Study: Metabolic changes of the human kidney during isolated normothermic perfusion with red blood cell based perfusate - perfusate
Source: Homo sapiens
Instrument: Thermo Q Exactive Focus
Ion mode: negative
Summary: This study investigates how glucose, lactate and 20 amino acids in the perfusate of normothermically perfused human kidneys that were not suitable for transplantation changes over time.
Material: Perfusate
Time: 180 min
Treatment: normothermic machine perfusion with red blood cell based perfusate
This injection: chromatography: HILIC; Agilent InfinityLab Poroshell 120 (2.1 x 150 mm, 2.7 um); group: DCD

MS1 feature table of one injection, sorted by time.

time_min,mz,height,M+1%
21.95,174.956,4.1e4,-
21.98,187.051,4.4e4,-
22.03,96.977,1.3e5,-
22.03,174.956,4.5e4,-
22.05,125.900,2.8e4,-
22.08,324.052,6.3e4,-
22.08,468.030,5.2e4,-
22.09,174.956,3.5e4,-
22.10,76.970,1.4e5,-
22.10,96.977,1.4e5,-
22.10,163.008,3.1e4,-
22.12,125.900,2.8e4,-
22.18,131.061,4.0e4,-
22.20,96.977,1.2e5,-
22.21,219.175,8.7e4,-
22.26,96.977,1.2e5,-
22.31,125.900,2.6e4,-
22.32,275.935,3.4e4,-
22.32,392.042,2.8e4,-
22.36,96.977,1.1e5,-
22.39,96.977,1.2e5,-
22.39,178.963,3.3e4,-
22.40,316.890,5.8e4,-
22.40,235.120,4.9e4,-
22.40,147.056,2.8e4,-
22.40,118.927,7.6e4,-
22.40,194.939,3.0e4,-
22.41,171.831,4.2e4,-
22.41,125.900,2.7e4,-
22.42,140.986,4.4e4,-
22.48,152.035,5.7e4,-
22.49,258.921,4.1e4,-
22.49,96.977,1.1e5,-
22.49,176.983,9.0e4,-
22.49,201.122,6.7e4,-
22.50,194.856,4.0e4,-
22.51,349.074,1.8e5,-
22.51,336.898,5.6e4,-
22.51,404.014,6.3e4,-
22.51,339.200,4.7e4,-
22.53,189.140,9.0e4,-
22.53,96.977,1.2e5,-
22.55,76.970,1.2e5,-
22.55,118.005,4.0e4,-
22.55,151.043,2.8e4,-
22.57,187.107,1.9e5,-
22.57,210.088,1.2e5,-
22.57,253.217,1.2e5,-
22.57,150.075,3.5e4,-
22.57,282.252,2.9e4,-
22.57,217.854,7.1e4,-
22.57,206.163,2.8e4,-
22.57,125.900,2.7e4,-
22.58,114.934,1.1e5,-
22.60,140.986,4.9e4,-
22.60,297.153,3.2e4,-
22.60,315.254,2.6e4,-
22.61,285.271,2.9e4,-
22.61,111.020,1.0e5,-
22.61,159.075,5.8e4,-
22.61,125.900,2.8e4,-
22.61,131.010,2.6e4,-
22.65,172.088,9.5e4,-
22.65,118.933,2.8e4,-
22.68,205.160,1.8e5,-
22.68,141.924,3.3e4,-
22.68,228.205,3.2e4,-
22.68,277.931,2.7e4,-
22.69,116.010,5.1e4,-
22.70,198.954,6.6e4,-
22.70,192.078,4.0e4,-
22.70,133.002,2.7e4,-
22.71,96.977,1.1e5,-
22.71,194.093,4.1e4,-
22.71,293.176,3.5e4,-
22.72,125.900,2.9e4,-
22.72,81.046,1.0e5,9
22.73,85.999,9.2e4,-
22.74,130.957,3.1e4,-
22.74,213.186,2.7e4,-
22.75,167.837,7.0e4,-
22.76,115.076,7.5e4,-
22.77,161.108,8.6e4,-
22.77,257.239,3.7e4,-
22.79,96.977,1.0e5,-
22.79,146.025,6.1e4,-
22.79,125.900,3.1e4,-
22.80,394.868,2.9e4,-
22.80,148.096,8.4e4,-
22.80,137.072,4.7e4,-
22.82,101.981,3.3e4,-
22.82,183.097,7.3e4,-
22.82,129.092,6.7e4,-
22.83,276.931,1.2e5,-
22.83,145.077,1.1e5,-
22.83,134.865,8.6e4,-
22.83,158.956,7.2e4,-
22.83,214.859,4.3e4,-
22.86,151.051,1.6e5,-
22.86,270.088,7.6e4,-
22.86,325.184,7.1e4,-
22.86,357.937,4.6e4,-
22.86,164.091,4.0e4,-
22.86,333.131,3.0e4,-
22.87,241.217,1.1e5,-
22.87,243.899,7.9e4,-
22.87,245.895,3.1e4,-
22.88,227.201,1.9e5,-
22.88,281.248,1.5e5,-
22.88,311.168,7.5e4,-
22.88,175.124,5.5e4,-
22.89,161.913,1.2e5,-
22.89,135.895,1.1e5,-
22.89,96.977,1.1e5,-
22.89,196.853,3.7e4,-
22.89,215.074,2.6e4,-
22.91,140.986,4.2e4,-
22.91,159.939,2.6e4,-
22.91,96.986,7.8e4,-
22.91,371.055,3.2e4,-
22.92,119.061,7.0e4,-
22.93,132.868,1.5e5,-
22.93,87.045,8.7e4,-
22.93,214.047,4.0e4,-
22.93,96.977,1.1e5,-
22.95,160.954,7.3e4,-
22.95,298.913,3.5e4,-
22.95,125.900,2.9e4,-
22.95,155.046,2.8e4,-
22.96,221.104,1.7e5,-
22.96,269.248,6.1e4,-
22.96,160.935,4.2e4,-
22.96,319.152,4.0e4,-
22.96,215.138,3.6e4,-
22.96,339.927,3.2e4,-
22.96,161.072,3.2e4,-
22.96,150.112,3.3e4,-
22.97,135.093,9.2e4,-
22.98,141.067,3.1e4,-
22.98,137.892,3.0e4,-
22.99,123.056,2.1e5,-
22.99,101.061,1.1e5,-
22.99,96.977,1.0e5,-
22.99,126.905,4.0e4,-
22.99,209.129,3.9e4,-
22.99,156.056,2.7e4,-
23.00,132.900,6.2e4,-
23.00,180.078,4.4e4,-
23.00,279.233,2.9e4,-
23.00,84.009,1.2e5,-
23.00,140.986,4.6e4,-
23.00,125.900,2.9e4,-
23.01,83.033,1.1e5,-
